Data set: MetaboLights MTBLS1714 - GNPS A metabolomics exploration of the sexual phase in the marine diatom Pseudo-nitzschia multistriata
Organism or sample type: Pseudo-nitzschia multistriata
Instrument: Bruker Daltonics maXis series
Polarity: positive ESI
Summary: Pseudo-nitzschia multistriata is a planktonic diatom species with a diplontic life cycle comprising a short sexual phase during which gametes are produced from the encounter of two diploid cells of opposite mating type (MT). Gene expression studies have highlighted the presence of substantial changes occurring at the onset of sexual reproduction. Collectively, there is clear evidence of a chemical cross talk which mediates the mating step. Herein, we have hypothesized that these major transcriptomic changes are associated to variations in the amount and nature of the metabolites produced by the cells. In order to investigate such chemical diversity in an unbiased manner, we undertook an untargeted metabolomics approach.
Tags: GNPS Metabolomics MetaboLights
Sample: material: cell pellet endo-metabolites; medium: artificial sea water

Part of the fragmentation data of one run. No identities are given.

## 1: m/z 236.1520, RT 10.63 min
|| Mass || Rel. Int. ||
|| 142.1296 || 100.00 ||
|| 136.0592 || 55.47 ||
|| 236.1519 || 36.57 ||
|| 138.0558 || 11.37 ||
|| 123.1227 || 8.55 ||
|| 96.0260 || 7.17 ||
|| 85.0697 || 5.68 ||
|| 143.1325 || 5.30 ||
|| 137.0613 || 5.22 ||
|| 124.1190 || 4.95 ||

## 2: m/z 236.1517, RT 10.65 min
|| Mass || Rel. Int. ||
|| 142.1297 || 100.00 ||
|| 136.0592 || 66.31 ||
|| 236.1517 || 42.09 ||
|| 138.0562 || 15.99 ||
|| 143.1328 || 10.58 ||
|| 123.1234 || 9.75 ||
|| 96.0262 || 7.54 ||
|| 85.0695 || 5.21 ||
|| 180.0872 || 5.20 ||
|| 124.1189 || 4.19 ||

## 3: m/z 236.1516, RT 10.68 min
|| Mass || Rel. Int. ||
|| 142.1295 || 100.00 ||
|| 136.0592 || 64.94 ||
|| 236.1516 || 33.08 ||
|| 138.0562 || 15.10 ||
|| 123.1229 || 7.99 ||
|| 143.1334 || 7.46 ||
|| 96.0265 || 5.38 ||
|| 85.0692 || 4.89 ||
|| 180.0871 || 4.40 ||
|| 124.1181 || 3.56 ||

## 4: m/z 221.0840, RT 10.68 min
|| Mass || Rel. Int. ||
|| 221.0842 || 100.00 ||
|| 109.0162 || 21.03 ||
|| 177.0561 || 11.68 ||
|| 136.0283 || 7.75 ||
|| 150.0449 || 5.36 ||

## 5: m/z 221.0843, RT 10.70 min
|| Mass || Rel. Int. ||
|| 221.0842 || 100.00 ||
|| 177.0564 || 15.21 ||
|| 109.0164 || 14.95 ||
|| 136.0285 || 6.87 ||
|| 150.0443 || 5.80 ||
|| 117.0637 || 3.33 ||
|| 135.0196 || 1.90 ||
|| 65.0423 || 1.87 ||
|| 178.0598 || 1.84 ||
|| 175.0403 || 1.79 ||

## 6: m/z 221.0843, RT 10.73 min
|| Mass || Rel. Int. ||
|| 221.0843 || 100.00 ||
|| 109.0164 || 17.46 ||
|| 177.0562 || 16.83 ||
|| 150.0440 || 6.03 ||
|| 136.0284 || 3.52 ||

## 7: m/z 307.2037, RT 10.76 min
|| Mass || Rel. Int. ||
|| 109.1069 || 100.00 ||
|| 137.0668 || 13.04 ||
|| 67.0581 || 11.05 ||
|| 110.1105 || 9.67 ||
|| 109.0703 || 8.83 ||
|| 81.0744 || 8.51 ||
|| 127.1185 || 6.41 ||
|| 151.0826 || 3.92 ||

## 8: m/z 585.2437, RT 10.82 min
|| Mass || Rel. Int. ||
|| 279.0509 || 100.00 ||
|| 329.1853 || 37.18 ||
|| 280.0544 || 13.82 ||
|| 216.1325 || 7.87 ||
|| 330.1891 || 6.24 ||
|| 373.2113 || 5.22 ||

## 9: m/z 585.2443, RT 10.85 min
|| Mass || Rel. Int. ||
|| 279.0510 || 100.00 ||
|| 329.1857 || 32.64 ||
|| 280.0550 || 11.05 ||
|| 216.1326 || 7.71 ||
|| 330.1892 || 4.89 ||

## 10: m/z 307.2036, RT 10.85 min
|| Mass || Rel. Int. ||
|| 109.1069 || 100.00 ||
|| 137.0665 || 11.90 ||
|| 67.0579 || 11.15 ||
|| 110.1102 || 8.28 ||
|| 127.1181 || 7.47 ||
|| 109.0707 || 6.35 ||
|| 81.0745 || 5.04 ||
|| 119.0917 || 3.33 ||
|| 83.0904 || 2.95 ||
|| 151.0833 || 2.76 ||

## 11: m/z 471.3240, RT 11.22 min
|| Mass || Rel. Int. ||
|| 471.3244 || 100.00 ||
|| 371.2323 || 50.24 ||
|| 331.2001 || 15.30 ||
|| 372.2353 || 10.27 ||
|| 81.0743 || 10.26 ||
|| 202.1160 || 8.07 ||
|| 145.0567 || 6.29 ||
|| 324.2294 || 6.07 ||
|| 85.0697 || 6.02 ||
|| 302.2090 || 5.88 ||

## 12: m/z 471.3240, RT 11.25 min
|| Mass || Rel. Int. ||
|| 471.3246 || 100.00 ||
|| 371.2327 || 50.88 ||
|| 331.2001 || 15.21 ||
|| 81.0742 || 12.98 ||
|| 202.1166 || 10.29 ||
|| 372.2357 || 10.28 ||
|| 145.0566 || 8.14 ||
|| 324.2307 || 7.18 ||
|| 123.1225 || 5.91 ||
|| 85.0696 || 5.88 ||

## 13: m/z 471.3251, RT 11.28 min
|| Mass || Rel. Int. ||
|| 471.3248 || 100.00 ||
|| 371.2328 || 52.69 ||
|| 331.2003 || 15.20 ||
|| 81.0743 || 15.12 ||
|| 372.2362 || 11.38 ||
|| 202.1163 || 10.06 ||
|| 324.2304 || 6.71 ||
|| 145.0565 || 6.60 ||
|| 123.1233 || 6.27 ||
|| 85.0696 || 6.12 ||

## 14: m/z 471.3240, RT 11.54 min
|| Mass || Rel. Int. ||
|| 102.0965 || 100.00 ||
|| 471.3242 || 57.23 ||
|| 84.0853 || 14.26 ||
|| 123.1230 || 11.51 ||
|| 184.1779 || 10.48 ||
|| 81.0739 || 8.09 ||
|| 128.1131 || 5.23 ||
|| 103.1000 || 3.97 ||
|| 424.3220 || 3.23 ||
|| 302.2071 || 2.70 ||

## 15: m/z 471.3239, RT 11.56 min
|| Mass || Rel. Int. ||
|| 102.0966 || 100.00 ||
|| 471.3239 || 53.81 ||
|| 84.0853 || 12.15 ||
|| 123.1229 || 11.41 ||
|| 184.1782 || 8.36 ||
|| 81.0742 || 8.03 ||
|| 103.1000 || 6.43 ||
|| 128.1130 || 4.13 ||
|| 424.3225 || 2.69 ||
|| 302.2094 || 2.48 ||

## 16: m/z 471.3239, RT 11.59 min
|| Mass || Rel. Int. ||
|| 102.0966 || 100.00 ||
|| 471.3244 || 50.10 ||
|| 84.0852 || 13.23 ||
|| 123.1230 || 11.45 ||
|| 184.1782 || 9.51 ||
|| 81.0743 || 9.28 ||
|| 103.0998 || 4.22 ||
|| 128.1140 || 3.68 ||

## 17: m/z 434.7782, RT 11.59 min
|| Mass || Rel. Int. ||
|| 434.7788 || 100.00 ||
|| 327.7152 || 98.58 ||
|| 216.1325 || 58.74 ||
|| 123.1231 || 50.63 ||
|| 81.0742 || 46.31 ||
|| 202.1166 || 45.97 ||
|| 328.2166 || 44.46 ||
|| 371.2322 || 40.06 ||
|| 145.0568 || 32.47 ||
|| 416.2433 || 27.73 ||

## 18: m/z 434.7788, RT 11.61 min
|| Mass || Rel. Int. ||
|| 327.7151 || 100.00 ||
|| 434.7786 || 93.99 ||
|| 216.1330 || 54.35 ||
|| 123.1230 || 51.51 ||
|| 202.1167 || 42.24 ||
|| 371.2319 || 40.58 ||
|| 81.0744 || 39.65 ||
|| 145.0567 || 36.50 ||
|| 328.2163 || 32.79 ||
|| 416.2435 || 25.51 ||

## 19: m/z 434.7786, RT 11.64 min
|| Mass || Rel. Int. ||
|| 250.1651 || 100.00 ||
|| 434.7775 || 63.92 ||
|| 143.1009 || 59.08 ||
|| 327.7147 || 57.96 ||
|| 123.1228 || 45.31 ||
|| 216.1327 || 40.28 ||
|| 202.1163 || 34.79 ||
|| 328.2166 || 25.42 ||
|| 81.0741 || 25.07 ||
|| 145.0563 || 22.13 ||

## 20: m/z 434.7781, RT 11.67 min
|| Mass || Rel. Int. ||
|| 250.1652 || 100.00 ||
|| 143.1011 || 57.42 ||
|| 123.1229 || 24.71 ||
|| 327.7147 || 20.89 ||
|| 216.1328 || 19.54 ||
|| 434.7778 || 18.32 ||
|| 202.1162 || 18.04 ||
|| 81.0740 || 16.32 ||
|| 145.0563 || 15.89 ||
|| 99.0491 || 15.71 ||

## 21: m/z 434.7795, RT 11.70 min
|| Mass || Rel. Int. ||
|| 250.1649 || 100.00 ||
|| 143.1008 || 49.07 ||
|| 123.1227 || 19.64 ||
|| 202.1162 || 17.74 ||
|| 216.1324 || 15.71 ||
|| 81.0741 || 15.12 ||
|| 99.0491 || 14.77 ||
|| 434.7776 || 14.05 ||
|| 145.0565 || 13.10 ||
|| 327.7151 || 11.18 ||

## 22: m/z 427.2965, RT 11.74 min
|| Mass || Rel. Int. ||
|| 427.2966 || 100.00 ||
|| 380.2944 || 22.38 ||
|| 123.1228 || 21.26 ||
|| 258.1810 || 20.89 ||
|| 140.1503 || 14.87 ||
|| 58.0684 || 14.81 ||
|| 81.0740 || 9.56 ||
|| 84.0848 || 4.52 ||
|| 381.2987 || 3.98 ||
|| 95.0907 || 3.45 ||

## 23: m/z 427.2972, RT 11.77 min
|| Mass || Rel. Int. ||
|| 427.2965 || 100.00 ||
|| 380.2942 || 24.96 ||
|| 258.1820 || 22.56 ||
|| 140.1504 || 21.66 ||
|| 123.1226 || 20.04 ||
|| 58.0687 || 16.77 ||
|| 81.0741 || 14.76 ||
|| 84.0857 || 5.81 ||
|| 259.1847 || 4.99 ||
|| 381.2975 || 4.93 ||

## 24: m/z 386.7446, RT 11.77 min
|| Mass || Rel. Int. ||
|| 120.0635 || 100.00 ||
|| 202.1303 || 67.43 ||
|| 123.1228 || 44.04 ||
|| 371.2329 || 37.74 ||
|| 202.1165 || 35.03 ||
|| 122.0606 || 31.47 ||
|| 81.0745 || 28.47 ||
|| 386.7445 || 25.49 ||
|| 203.1290 || 16.35 ||
|| 145.0565 || 15.14 ||

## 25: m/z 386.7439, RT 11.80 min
|| Mass || Rel. Int. ||
|| 202.1304 || 100.00 ||
|| 120.0635 || 60.50 ||
|| 123.1229 || 39.16 ||
|| 203.1295 || 35.28 ||
|| 202.1164 || 33.18 ||
|| 122.0607 || 23.97 ||
|| 81.0743 || 20.06 ||
|| 145.0567 || 13.87 ||
|| 371.2328 || 12.87 ||
|| 386.7445 || 12.81 ||

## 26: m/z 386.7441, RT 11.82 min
|| Mass || Rel. Int. ||
|| 202.1302 || 100.00 ||
|| 120.0635 || 45.09 ||
|| 203.1296 || 39.50 ||
|| 202.1168 || 36.18 ||
|| 123.1227 || 26.86 ||
|| 145.0564 || 14.87 ||
|| 81.0741 || 14.26 ||
|| 386.7433 || 11.02 ||
|| 122.0604 || 10.94 ||
|| 80.0303 || 7.62 ||

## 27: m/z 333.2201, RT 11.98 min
|| Mass || Rel. Int. ||
|| 109.1068 || 100.00 ||
|| 67.0582 || 11.49 ||
|| 163.0834 || 11.14 ||
|| 127.1182 || 7.20 ||
|| 110.1101 || 6.73 ||
|| 91.0591 || 5.64 ||
|| 135.0877 || 5.63 ||
|| 81.0743 || 4.79 ||

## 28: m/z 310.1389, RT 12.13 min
|| Mass || Rel. Int. ||
|| 141.0227 || 100.00 ||
|| 263.1370 || 71.09 ||
|| 123.1231 || 56.79 ||
|| 81.0743 || 21.92 ||
|| 264.1404 || 11.51 ||
|| 310.1396 || 9.84 ||
|| 67.0580 || 7.01 ||
|| 265.1150 || 6.06 ||
|| 142.0258 || 5.41 ||
|| 96.0233 || 5.20 ||

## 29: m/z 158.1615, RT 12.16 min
|| Mass || Rel. Int. ||
|| 158.1616 || 100.00 ||
|| 102.0967 || 56.15 ||
|| 103.0995 || 3.67 ||

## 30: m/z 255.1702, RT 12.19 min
|| Mass || Rel. Int. ||
|| 195.1467 || 100.00 ||
|| 109.1068 || 17.44 ||
|| 151.1553 || 12.85 ||
|| 196.1503 || 12.49 ||
|| 149.1396 || 11.77 ||
|| 139.0821 || 11.41 ||
|| 167.1510 || 11.08 ||
|| 191.1521 || 8.23 ||
|| 137.1026 || 6.15 ||
|| 125.1024 || 5.53 ||

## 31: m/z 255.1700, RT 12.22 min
|| Mass || Rel. Int. ||
|| 195.1473 || 100.00 ||
|| 109.1070 || 15.82 ||
|| 151.1559 || 15.11 ||
|| 139.0825 || 14.15 ||
|| 196.1504 || 14.11 ||
|| 149.1402 || 10.78 ||
|| 167.1510 || 9.28 ||
|| 137.1030 || 8.84 ||
|| 191.1518 || 6.39 ||
|| 135.0874 || 5.32 ||

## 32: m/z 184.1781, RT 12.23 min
|| Mass || Rel. Int. ||
|| 184.1783 || 100.00 ||
|| 112.1180 || 15.58 ||
|| 128.1134 || 12.17 ||
|| 110.1025 || 8.07 ||
|| 166.1673 || 5.41 ||
|| 70.0689 || 3.71 ||

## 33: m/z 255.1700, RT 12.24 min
|| Mass || Rel. Int. ||
|| 195.1469 || 100.00 ||
|| 109.1068 || 17.86 ||
|| 196.1507 || 17.00 ||
|| 139.0822 || 13.64 ||
|| 151.1551 || 11.72 ||
|| 167.1503 || 10.13 ||
|| 149.1394 || 9.67 ||
|| 137.1026 || 8.60 ||
|| 191.1514 || 8.25 ||
|| 135.0872 || 5.95 ||

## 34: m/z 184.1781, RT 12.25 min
|| Mass || Rel. Int. ||
|| 184.1781 || 100.00 ||
|| 112.1178 || 16.42 ||
|| 128.1132 || 11.36 ||
|| 110.1017 || 10.48 ||
|| 70.0691 || 4.86 ||

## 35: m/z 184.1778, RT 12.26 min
|| Mass || Rel. Int. ||
|| 184.1780 || 100.00 ||
|| 112.1177 || 18.88 ||
|| 128.1135 || 16.37 ||
|| 110.1022 || 8.88 ||
|| 70.0685 || 4.91 ||
|| 166.1676 || 4.83 ||
|| 72.0481 || 4.22 ||

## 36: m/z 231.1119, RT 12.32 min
|| Mass || Rel. Int. ||
|| 185.1048 || 100.00 ||
|| 141.0771 || 19.31 ||
|| 170.0805 || 12.83 ||
|| 186.1082 || 11.92 ||
|| 115.0600 || 10.02 ||
|| 153.0767 || 8.55 ||
|| 152.0699 || 7.56 ||
|| 142.0841 || 5.93 ||
|| 169.0734 || 5.46 ||
|| 154.0839 || 4.38 ||

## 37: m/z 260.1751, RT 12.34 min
|| Mass || Rel. Int. ||
|| 124.1184 || 100.00 ||
|| 136.0591 || 69.19 ||
|| 202.1169 || 63.09 ||
|| 213.1641 || 59.77 ||
|| 163.1177 || 28.44 ||
|| 123.1230 || 24.67 ||
|| 145.0566 || 18.64 ||
|| 138.0565 || 16.85 ||
|| 99.0493 || 12.94 ||
|| 81.0744 || 12.72 ||

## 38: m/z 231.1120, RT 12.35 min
|| Mass || Rel. Int. ||
|| 185.1048 || 100.00 ||
|| 141.0766 || 18.32 ||
|| 186.1084 || 17.35 ||
|| 115.0598 || 14.94 ||
|| 170.0801 || 13.17 ||
|| 153.0769 || 11.45 ||
|| 169.0731 || 10.18 ||
|| 152.0694 || 7.90 ||
|| 142.0835 || 6.46 ||
|| 158.0797 || 4.88 ||

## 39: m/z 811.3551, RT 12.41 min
|| Mass || Rel. Int. ||
|| 409.1782 || 100.00 ||
|| 425.1522 || 59.81 ||
|| 410.1817 || 28.91 ||
|| 426.1560 || 13.88 ||
|| 427.1548 || 4.40 ||
|| 411.1858 || 4.36 ||
|| 427.2488 || 3.25 ||

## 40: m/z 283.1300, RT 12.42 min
|| Mass || Rel. Int. ||
|| 119.0551 || 100.00 ||
|| 91.0589 || 35.64 ||
|| 120.0584 || 13.00 ||
|| 83.0535 || 3.98 ||
|| 81.0375 || 3.84 ||
|| 65.0421 || 3.78 ||
|| 69.0371 || 3.76 ||
|| 129.0605 || 3.59 ||
|| 111.0497 || 3.34 ||
|| 137.0669 || 3.25 ||

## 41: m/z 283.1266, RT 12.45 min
|| Mass || Rel. Int. ||
|| 119.0550 || 100.00 ||
|| 91.0588 || 34.59 ||
|| 120.0581 || 12.04 ||
|| 81.0375 || 7.41 ||
|| 65.0424 || 5.59 ||
|| 137.0663 || 4.71 ||
|| 69.0374 || 4.32 ||
|| 111.0496 || 3.18 ||
|| 83.0532 || 3.09 ||
|| 93.0754 || 2.61 ||

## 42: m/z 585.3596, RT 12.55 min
|| Mass || Rel. Int. ||
|| 371.2325 || 100.00 ||
|| 585.3594 || 64.89 ||
|| 81.0744 || 23.89 ||
|| 372.2355 || 21.53 ||
|| 123.1230 || 20.53 ||
|| 202.1166 || 14.11 ||
|| 145.0566 || 12.30 ||
|| 324.2299 || 9.69 ||
|| 84.0848 || 6.38 ||
|| 331.2001 || 6.22 ||

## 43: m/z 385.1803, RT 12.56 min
|| Mass || Rel. Int. ||
|| 119.0553 || 100.00 ||
|| 91.0593 || 13.51 ||
|| 120.0591 || 6.13 ||
|| 83.0532 || 4.50 ||
|| 249.1235 || 4.33 ||
|| 113.0649 || 4.11 ||

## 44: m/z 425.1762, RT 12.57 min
|| Mass || Rel. Int. ||
|| 425.1739 || 100.00 ||
|| 289.1169 || 18.04 ||
|| 119.0555 || 11.00 ||
|| 290.1209 || 3.68 ||
|| 267.1345 || 2.66 ||
|| 91.0592 || 2.38 ||

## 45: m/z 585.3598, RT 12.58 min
|| Mass || Rel. Int. ||
|| 371.2326 || 100.00 ||
|| 585.3583 || 64.89 ||
|| 81.0743 || 26.90 ||
|| 123.1229 || 24.43 ||
|| 216.1325 || 22.28 ||
|| 372.2361 || 21.57 ||
|| 202.1168 || 16.88 ||
|| 145.0567 || 16.83 ||
|| 99.0491 || 10.97 ||
|| 324.2305 || 10.74 ||

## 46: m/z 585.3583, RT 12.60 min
|| Mass || Rel. Int. ||
|| 216.1326 || 100.00 ||
|| 585.3585 || 62.84 ||
|| 371.2325 || 60.74 ||
|| 123.1229 || 23.16 ||
|| 81.0742 || 23.13 ||
|| 99.0492 || 18.14 ||
|| 372.2354 || 13.27 ||
|| 217.1357 || 11.20 ||
|| 202.1169 || 10.88 ||
|| 102.0965 || 9.76 ||

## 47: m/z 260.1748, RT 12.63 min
|| Mass || Rel. Int. ||
|| 124.1184 || 100.00 ||
|| 102.0965 || 63.57 ||
|| 136.0589 || 45.07 ||
|| 213.1638 || 40.92 ||
|| 123.1230 || 29.08 ||
|| 81.0742 || 19.40 ||
|| 84.0855 || 17.04 ||
|| 138.0561 || 16.94 ||
|| 125.1214 || 10.42 ||
|| 107.0911 || 9.50 ||

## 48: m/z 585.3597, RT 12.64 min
|| Mass || Rel. Int. ||
|| 216.1329 || 100.00 ||
|| 585.3596 || 36.04 ||
|| 99.0493 || 18.80 ||
|| 371.2324 || 12.45 ||
|| 217.1360 || 10.67 ||
|| 123.1230 || 10.40 ||
|| 81.0742 || 9.37 ||
|| 115.0449 || 8.17 ||
|| 159.0728 || 7.54 ||
|| 84.0853 || 5.77 ||

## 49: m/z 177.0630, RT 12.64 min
|| Mass || Rel. Int. ||
|| 149.0308 || 100.00 ||
|| 65.0420 || 14.62 ||
|| 121.0343 || 13.16 ||
|| 150.0339 || 11.30 ||
|| 93.0384 || 3.68 ||

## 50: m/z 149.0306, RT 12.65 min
|| Mass || Rel. Int. ||
|| 149.0303 || 100.00 ||
|| 121.0343 || 43.19 ||
|| 121.0454 || 25.42 ||
|| 65.0422 || 20.20 ||
|| 93.0385 || 4.35 ||
|| 122.0385 || 4.12 ||

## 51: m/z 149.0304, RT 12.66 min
|| Mass || Rel. Int. ||
|| 149.0304 || 100.00 ||
|| 121.0346 || 44.70 ||
|| 121.0443 || 20.70 ||
|| 65.0422 || 17.30 ||
|| 93.0385 || 7.50 ||
|| 122.0387 || 3.09 ||
|| 147.0991 || 2.39 ||

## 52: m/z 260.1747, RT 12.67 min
|| Mass || Rel. Int. ||
|| 124.1183 || 100.00 ||
|| 102.0965 || 81.74 ||
|| 136.0587 || 64.26 ||
|| 213.1635 || 37.33 ||
|| 123.1232 || 31.59 ||
|| 138.0561 || 17.83 ||
|| 84.0852 || 16.71 ||
|| 81.0741 || 15.73 ||
|| 107.0906 || 12.72 ||
|| 125.1219 || 10.69 ||

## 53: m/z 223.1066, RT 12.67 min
|| Mass || Rel. Int. ||
|| 149.0304 || 100.00 ||
|| 65.0423 || 11.24 ||
|| 121.0346 || 10.11 ||
|| 150.0340 || 9.24 ||
|| 121.0452 || 8.99 ||
|| 177.0626 || 8.43 ||
|| 93.0385 || 3.90 ||

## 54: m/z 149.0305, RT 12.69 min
|| Mass || Rel. Int. ||
|| 149.0305 || 100.00 ||
|| 121.0344 || 49.80 ||
|| 121.0453 || 23.96 ||
|| 65.0424 || 17.20 ||
|| 93.0383 || 6.71 ||
|| 147.0988 || 3.62 ||
|| 122.0371 || 3.56 ||

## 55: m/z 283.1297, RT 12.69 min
|| Mass || Rel. Int. ||
|| 119.0551 || 100.00 ||
|| 91.0589 || 25.83 ||
|| 120.0583 || 10.48 ||
|| 69.0373 || 5.57 ||
|| 65.0423 || 4.61 ||
|| 83.0532 || 4.09 ||
|| 137.0659 || 3.73 ||
|| 129.0605 || 3.69 ||
|| 92.0621 || 3.15 ||
|| 93.0745 || 3.10 ||

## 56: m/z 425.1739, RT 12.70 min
|| Mass || Rel. Int. ||
|| 425.1735 || 100.00 ||
|| 119.0551 || 20.68 ||
|| 289.1161 || 10.68 ||
|| 91.0588 || 4.70 ||
|| 120.0594 || 2.15 ||
|| 267.1348 || 1.95 ||
|| 93.0755 || 1.64 ||

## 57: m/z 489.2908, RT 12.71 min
|| Mass || Rel. Int. ||
|| 120.0634 || 100.00 ||
|| 122.0606 || 27.78 ||
|| 123.1230 || 11.22 ||
|| 489.2911 || 9.19 ||
|| 121.0670 || 7.17 ||
|| 81.0743 || 5.09 ||
|| 202.1448 || 4.03 ||
|| 146.0794 || 3.38 ||
|| 84.0849 || 2.11 ||

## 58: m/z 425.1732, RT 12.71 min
|| Mass || Rel. Int. ||
|| 425.1731 || 100.00 ||
|| 119.0548 || 23.73 ||
|| 289.1165 || 9.12 ||
|| 91.0586 || 2.87 ||
|| 267.1321 || 2.85 ||
|| 290.1206 || 2.37 ||

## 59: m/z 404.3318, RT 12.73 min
|| Mass || Rel. Int. ||
|| 119.0551 || 100.00 ||
|| 404.3315 || 55.03 ||
|| 91.0591 || 20.64 ||
|| 344.3091 || 13.09 ||
|| 120.0586 || 11.05 ||
|| 105.0755 || 5.99 ||
|| 261.2565 || 5.76 ||
|| 345.3105 || 4.62 ||
|| 159.1247 || 4.13 ||
|| 131.0770 || 3.46 ||

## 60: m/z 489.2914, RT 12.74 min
|| Mass || Rel. Int. ||
|| 120.0634 || 100.00 ||
|| 122.0604 || 20.79 ||
|| 123.1227 || 11.33 ||
|| 489.2904 || 8.56 ||
|| 121.0669 || 6.73 ||
|| 81.0741 || 5.02 ||
|| 146.0799 || 4.32 ||
|| 202.1450 || 4.26 ||
|| 63.0028 || 2.33 ||

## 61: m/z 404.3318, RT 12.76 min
|| Mass || Rel. Int. ||
|| 404.3317 || 100.00 ||
|| 119.0551 || 29.00 ||
|| 344.3085 || 28.10 ||
|| 261.2562 || 12.05 ||
|| 159.1243 || 10.02 ||
|| 105.0749 || 9.91 ||
|| 91.0590 || 9.77 ||
|| 128.1500 || 9.25 ||
|| 345.3120 || 6.23 ||
|| 215.1530 || 6.08 ||

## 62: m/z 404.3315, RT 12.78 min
|| Mass || Rel. Int. ||
|| 404.3318 || 100.00 ||
|| 344.3090 || 26.64 ||
|| 119.0552 || 15.22 ||
|| 261.2565 || 14.00 ||
|| 105.0751 || 9.01 ||
|| 159.1247 || 8.48 ||
|| 128.1501 || 7.01 ||
|| 345.3124 || 6.82 ||
|| 91.0593 || 5.98 ||
|| 215.1529 || 5.95 ||

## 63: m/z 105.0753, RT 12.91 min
|| Mass || Rel. Int. ||
|| 105.0754 || 100.00 ||
|| 77.0428 || 50.20 ||
|| 103.0594 || 27.56 ||
|| 79.0587 || 24.05 ||
|| 78.0469 || 4.98 ||

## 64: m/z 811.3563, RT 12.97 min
|| Mass || Rel. Int. ||
|| 409.1777 || 100.00 ||
|| 425.1522 || 71.83 ||
|| 410.1812 || 26.88 ||
|| 426.1557 || 15.80 ||
|| 427.1534 || 6.08 ||
|| 411.1833 || 4.15 ||

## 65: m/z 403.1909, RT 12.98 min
|| Mass || Rel. Int. ||
|| 119.0551 || 100.00 ||
|| 105.0752 || 39.53 ||
|| 91.0589 || 23.99 ||
|| 121.0708 || 14.88 ||
|| 93.0748 || 10.64 ||
|| 120.0586 || 9.63 ||
|| 147.0718 || 8.81 ||
|| 69.0373 || 7.45 ||
|| 129.0614 || 7.35 ||
|| 265.1184 || 6.60 ||

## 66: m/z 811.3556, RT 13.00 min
|| Mass || Rel. Int. ||
|| 425.1526 || 100.00 ||
|| 409.1784 || 83.20 ||
|| 426.1559 || 20.14 ||
|| 410.1817 || 19.25 ||
|| 427.1542 || 8.18 ||
|| 411.1859 || 3.29 ||

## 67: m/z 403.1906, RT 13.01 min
|| Mass || Rel. Int. ||
|| 119.0552 || 100.00 ||
|| 105.0752 || 21.77 ||
|| 91.0591 || 20.79 ||
|| 121.0708 || 11.30 ||
|| 120.0584 || 8.28 ||
|| 93.0751 || 5.88 ||
|| 69.0373 || 5.64 ||
|| 344.3081 || 4.67 ||
|| 129.0609 || 4.60 ||
|| 265.1186 || 3.93 ||

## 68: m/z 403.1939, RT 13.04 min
|| Mass || Rel. Int. ||
|| 119.0554 || 100.00 ||
|| 105.0754 || 28.74 ||
|| 91.0591 || 23.51 ||
|| 121.0709 || 11.30 ||
|| 147.0720 || 10.17 ||
|| 129.0609 || 9.17 ||
|| 93.0747 || 6.79 ||
|| 69.0375 || 6.42 ||
|| 120.0590 || 6.42 ||
|| 265.1194 || 6.36 ||

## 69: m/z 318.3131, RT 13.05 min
|| Mass || Rel. Int. ||
|| 318.3135 || 100.00 ||
|| 256.2743 || 35.57 ||

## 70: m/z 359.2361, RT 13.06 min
|| Mass || Rel. Int. ||
|| 109.1066 || 100.00 ||
|| 189.0997 || 16.81 ||
|| 67.0579 || 11.24 ||
|| 161.1032 || 9.58 ||
|| 105.0750 || 8.63 ||
|| 110.1099 || 6.74 ||
|| 127.1176 || 6.40 ||
|| 133.1080 || 5.72 ||
|| 357.2172 || 4.81 ||
|| 81.0742 || 4.52 ||

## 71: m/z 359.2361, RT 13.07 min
|| Mass || Rel. Int. ||
|| 109.1068 || 100.00 ||
|| 189.0997 || 15.12 ||
|| 67.0579 || 11.90 ||
|| 161.1037 || 11.35 ||
|| 110.1101 || 9.14 ||
|| 127.1181 || 8.34 ||
|| 133.1079 || 6.27 ||
|| 105.0756 || 4.37 ||
|| 357.2186 || 3.99 ||
|| 83.0901 || 3.22 ||

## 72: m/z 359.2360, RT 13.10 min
|| Mass || Rel. Int. ||
|| 109.1067 || 100.00 ||
|| 189.0993 || 15.45 ||
|| 67.0579 || 11.02 ||
|| 161.1034 || 10.86 ||
|| 110.1099 || 8.73 ||
|| 127.1180 || 8.49 ||
|| 105.0753 || 8.47 ||
|| 81.0743 || 6.32 ||
|| 357.2174 || 6.30 ||
|| 133.1073 || 5.42 ||

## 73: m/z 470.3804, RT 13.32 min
|| Mass || Rel. Int. ||
|| 470.3793 || 100.00 ||
|| 300.2437 || 13.71 ||
|| 109.1065 || 6.05 ||
|| 105.0751 || 4.89 ||
|| 145.1075 || 3.81 ||
|| 272.2486 || 3.75 ||
|| 128.1496 || 3.06 ||
|| 273.2559 || 2.86 ||
|| 91.0587 || 2.83 ||
|| 81.0745 || 2.77 ||

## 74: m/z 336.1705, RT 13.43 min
|| Mass || Rel. Int. ||
|| 136.0587 || 100.00 ||
|| 124.1179 || 44.97 ||
|| 138.0559 || 23.79 ||
|| 242.1490 || 17.71 ||
|| 123.1228 || 13.43 ||
|| 336.1702 || 9.89 ||
|| 74.0639 || 7.16 ||
|| 107.0910 || 6.02 ||
|| 137.0621 || 5.44 ||
|| 81.0741 || 5.27 ||

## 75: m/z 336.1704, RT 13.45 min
|| Mass || Rel. Int. ||
|| 136.0587 || 100.00 ||
|| 124.1181 || 47.27 ||
|| 138.0561 || 27.98 ||
|| 242.1491 || 16.25 ||
|| 123.1227 || 15.87 ||
|| 336.1709 || 10.21 ||
|| 74.0639 || 8.49 ||
|| 107.0908 || 6.57 ||
|| 137.0622 || 5.35 ||
|| 162.0758 || 5.15 ||

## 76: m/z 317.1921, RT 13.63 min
|| Mass || Rel. Int. ||
|| 124.1182 || 100.00 ||
|| 163.1174 || 65.48 ||
|| 136.0589 || 64.06 ||
|| 202.1162 || 55.13 ||
|| 216.1323 || 41.92 ||
|| 210.1280 || 37.40 ||
|| 123.1229 || 31.42 ||
|| 107.0909 || 24.95 ||
|| 270.1812 || 24.02 ||
|| 138.0557 || 21.08 ||

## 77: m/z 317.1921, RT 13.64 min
|| Mass || Rel. Int. ||
|| 124.1181 || 100.00 ||
|| 136.0589 || 65.72 ||
|| 216.1323 || 42.60 ||
|| 163.1177 || 38.09 ||
|| 123.1229 || 36.11 ||
|| 202.1164 || 29.81 ||
|| 270.1816 || 24.95 ||
|| 138.0557 || 16.83 ||
|| 99.0489 || 16.74 ||
|| 107.0909 || 16.05 ||

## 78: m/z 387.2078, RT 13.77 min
|| Mass || Rel. Int. ||
|| 331.1436 || 100.00 ||
|| 119.0549 || 48.75 ||
|| 175.0235 || 38.04 ||
|| 332.1472 || 17.05 ||
|| 275.0795 || 16.22 ||
|| 231.0879 || 13.27 ||
|| 77.0427 || 7.48 ||
|| 105.0753 || 7.43 ||
|| 83.0534 || 7.26 ||
|| 387.2083 || 6.84 ||

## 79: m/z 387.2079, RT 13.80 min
|| Mass || Rel. Int. ||
|| 331.1439 || 100.00 ||
|| 175.0234 || 41.50 ||
|| 332.1471 || 15.99 ||
|| 275.0796 || 13.98 ||
|| 231.0882 || 11.36 ||
|| 119.0551 || 8.56 ||
|| 77.0426 || 7.10 ||
|| 387.2080 || 6.92 ||
|| 83.0535 || 6.34 ||
|| 227.0568 || 3.00 ||

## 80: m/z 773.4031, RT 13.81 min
|| Mass || Rel. Int. ||
|| 387.2083 || 100.00 ||
|| 331.1440 || 75.88 ||
|| 175.0237 || 75.15 ||
|| 388.2122 || 20.04 ||
|| 332.1473 || 16.53 ||
|| 83.0536 || 7.34 ||
|| 119.0552 || 7.00 ||
|| 71.0533 || 5.66 ||
|| 275.0800 || 4.59 ||
|| 176.0277 || 4.52 ||

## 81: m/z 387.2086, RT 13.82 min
|| Mass || Rel. Int. ||
|| 331.1440 || 100.00 ||
|| 175.0236 || 39.99 ||
|| 332.1476 || 16.92 ||
|| 275.0796 || 14.11 ||
|| 231.0883 || 12.12 ||
|| 77.0427 || 6.87 ||
|| 83.0536 || 6.52 ||
|| 387.2085 || 6.35 ||
|| 101.0650 || 3.31 ||
|| 71.0532 || 3.10 ||

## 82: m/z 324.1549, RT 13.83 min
|| Mass || Rel. Int. ||
|| 155.0387 || 100.00 ||
|| 277.1527 || 85.74 ||
|| 123.1229 || 54.10 ||
|| 81.0743 || 24.22 ||
|| 324.1548 || 12.38 ||
|| 115.0445 || 11.05 ||
|| 278.1553 || 10.14 ||
|| 79.0588 || 7.21 ||
|| 279.1324 || 6.29 ||
|| 124.1263 || 5.13 ||

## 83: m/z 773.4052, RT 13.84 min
|| Mass || Rel. Int. ||
|| 387.2087 || 100.00 ||
|| 175.0239 || 85.89 ||
|| 331.1441 || 81.01 ||
|| 388.2127 || 20.83 ||
|| 332.1482 || 10.72 ||
|| 83.0535 || 7.85 ||
|| 71.0529 || 5.73 ||
|| 176.0275 || 5.41 ||
|| 275.0800 || 3.96 ||

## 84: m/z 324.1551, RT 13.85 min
|| Mass || Rel. Int. ||
|| 155.0389 || 100.00 ||
|| 277.1528 || 73.29 ||
|| 123.1231 || 58.45 ||
|| 81.0743 || 18.47 ||
|| 278.1562 || 11.24 ||
|| 115.0449 || 10.86 ||
|| 324.1552 || 9.38 ||
|| 279.1324 || 7.66 ||
|| 156.0422 || 6.27 ||
|| 124.1267 || 6.06 ||

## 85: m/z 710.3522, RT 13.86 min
|| Mass || Rel. Int. ||
|| 324.1550 || 100.00 ||
|| 409.1908 || 28.93 ||
|| 277.1528 || 20.35 ||
|| 325.1580 || 14.36 ||
|| 155.0390 || 11.35 ||
|| 410.1938 || 5.97 ||
|| 123.1227 || 5.09 ||
|| 81.0745 || 3.81 ||
|| 278.1557 || 2.75 ||
|| 115.0446 || 2.47 ||

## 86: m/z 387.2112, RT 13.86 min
|| Mass || Rel. Int. ||
|| 331.1440 || 100.00 ||
|| 175.0234 || 45.31 ||
|| 332.1473 || 15.25 ||
|| 275.0793 || 14.43 ||
|| 231.0883 || 11.77 ||
|| 77.0427 || 8.97 ||
|| 387.2082 || 7.17 ||
|| 83.0535 || 6.45 ||
|| 119.0549 || 3.79 ||
|| 101.0647 || 3.31 ||

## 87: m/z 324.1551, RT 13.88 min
|| Mass || Rel. Int. ||
|| 155.0389 || 100.00 ||
|| 277.1530 || 73.73 ||
|| 123.1230 || 56.74 ||
|| 81.0742 || 22.13 ||
|| 278.1557 || 13.07 ||
|| 324.1550 || 9.29 ||
|| 115.0448 || 8.64 ||
|| 279.1321 || 6.27 ||
|| 156.0425 || 6.03 ||
|| 124.1265 || 5.88 ||

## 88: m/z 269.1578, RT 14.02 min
|| Mass || Rel. Int. ||
|| 120.0633 || 100.00 ||
|| 124.1182 || 96.97 ||
|| 136.0592 || 58.15 ||
|| 123.1230 || 36.47 ||
|| 122.0607 || 27.34 ||
|| 222.1474 || 22.27 ||
|| 81.0742 || 21.70 ||
|| 138.0563 || 14.32 ||
|| 107.0911 || 11.85 ||
|| 80.0304 || 8.10 ||

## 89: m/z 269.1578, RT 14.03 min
|| Mass || Rel. Int. ||
|| 124.1183 || 100.00 ||
|| 120.0633 || 84.96 ||
|| 136.0588 || 59.28 ||
|| 123.1230 || 36.65 ||
|| 122.0605 || 25.76 ||
|| 222.1468 || 23.91 ||
|| 81.0742 || 19.81 ||
|| 138.0560 || 16.85 ||
|| 119.0551 || 11.33 ||
|| 223.1466 || 11.24 ||

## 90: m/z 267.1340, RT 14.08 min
|| Mass || Rel. Int. ||
|| 119.0551 || 100.00 ||
|| 91.0588 || 21.13 ||
|| 120.0620 || 20.07 ||
|| 124.1189 || 11.37 ||
|| 136.0587 || 9.40 ||
|| 113.0655 || 4.38 ||
|| 83.0532 || 4.36 ||
|| 123.1230 || 4.06 ||
|| 95.0538 || 3.08 ||
|| 81.0737 || 3.06 ||

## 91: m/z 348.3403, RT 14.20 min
|| Mass || Rel. Int. ||
|| 219.1839 || 100.00 ||
|| 220.1876 || 18.03 ||
|| 203.1519 || 14.31 ||
|| 130.1653 || 5.68 ||
|| 121.1067 || 4.96 ||
|| 119.0901 || 4.56 ||
|| 204.1554 || 3.68 ||
|| 133.1078 || 3.52 ||

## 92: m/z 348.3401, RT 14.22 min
|| Mass || Rel. Int. ||
|| 219.1842 || 100.00 ||
|| 220.1875 || 17.09 ||
|| 203.1524 || 14.14 ||
|| 130.1662 || 7.14 ||
|| 133.1079 || 4.30 ||
|| 119.0908 || 3.58 ||
|| 204.1564 || 2.72 ||
|| 187.1194 || 2.59 ||
|| 161.1400 || 2.55 ||
|| 121.1070 || 2.41 ||

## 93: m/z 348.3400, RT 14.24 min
|| Mass || Rel. Int. ||
|| 219.1842 || 100.00 ||
|| 220.1884 || 18.74 ||
|| 203.1518 || 12.62 ||
|| 130.1654 || 8.06 ||
|| 121.1076 || 4.62 ||
|| 133.1078 || 2.93 ||

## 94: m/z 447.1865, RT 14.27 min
|| Mass || Rel. Int. ||
|| 391.1223 || 100.00 ||
|| 447.1863 || 22.35 ||
|| 392.1253 || 16.50 ||
|| 83.0535 || 15.28 ||
|| 335.0580 || 13.26 ||
|| 259.0238 || 7.03 ||
|| 147.1239 || 3.57 ||
|| 97.0104 || 2.99 ||
|| 393.1297 || 2.69 ||

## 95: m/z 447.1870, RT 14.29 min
|| Mass || Rel. Int. ||
|| 391.1219 || 100.00 ||
|| 447.1862 || 18.97 ||
|| 392.1257 || 16.64 ||
|| 83.0536 || 12.10 ||
|| 335.0574 || 10.31 ||
|| 259.0245 || 5.43 ||
|| 393.1277 || 3.26 ||
|| 147.1234 || 3.14 ||
|| 91.0592 || 3.11 ||
|| 97.0099 || 2.93 ||

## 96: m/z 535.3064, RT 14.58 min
|| Mass || Rel. Int. ||
|| 535.3055 || 100.00 ||
|| 119.0550 || 12.49 ||

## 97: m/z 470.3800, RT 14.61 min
|| Mass || Rel. Int. ||
|| 470.3801 || 100.00 ||
|| 198.1937 || 12.19 ||
|| 157.1078 || 10.87 ||
|| 143.0931 || 8.29 ||
|| 309.2549 || 7.17 ||
|| 215.1534 || 6.77 ||
|| 410.3570 || 5.64 ||
|| 183.1256 || 5.16 ||

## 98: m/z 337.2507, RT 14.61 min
|| Mass || Rel. Int. ||
|| 337.2505 || 100.00 ||
|| 335.2322 || 14.11 ||
|| 319.2389 || 9.60 ||
|| 123.0858 || 8.95 ||
|| 165.0989 || 8.61 ||
|| 179.1141 || 4.53 ||
|| 151.0820 || 4.21 ||
|| 109.0705 || 3.50 ||
|| 166.1067 || 2.86 ||

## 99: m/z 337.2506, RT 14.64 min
|| Mass || Rel. Int. ||
|| 337.2503 || 100.00 ||
|| 123.0859 || 13.22 ||
|| 165.0986 || 10.63 ||
|| 319.2394 || 10.07 ||
|| 151.0824 || 5.69 ||
|| 335.2328 || 5.69 ||
|| 179.1140 || 4.63 ||
|| 119.0546 || 4.46 ||
|| 166.1061 || 3.80 ||
|| 91.0584 || 3.34 ||

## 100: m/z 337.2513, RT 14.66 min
|| Mass || Rel. Int. ||
|| 337.2508 || 100.00 ||
|| 123.0866 || 15.23 ||
|| 319.2396 || 14.22 ||
|| 165.0989 || 10.16 ||
|| 119.0550 || 8.09 ||
|| 335.2327 || 7.03 ||
|| 166.1063 || 4.79 ||
|| 151.0832 || 4.35 ||
|| 91.0590 || 3.81 ||
|| 179.1148 || 3.71 ||
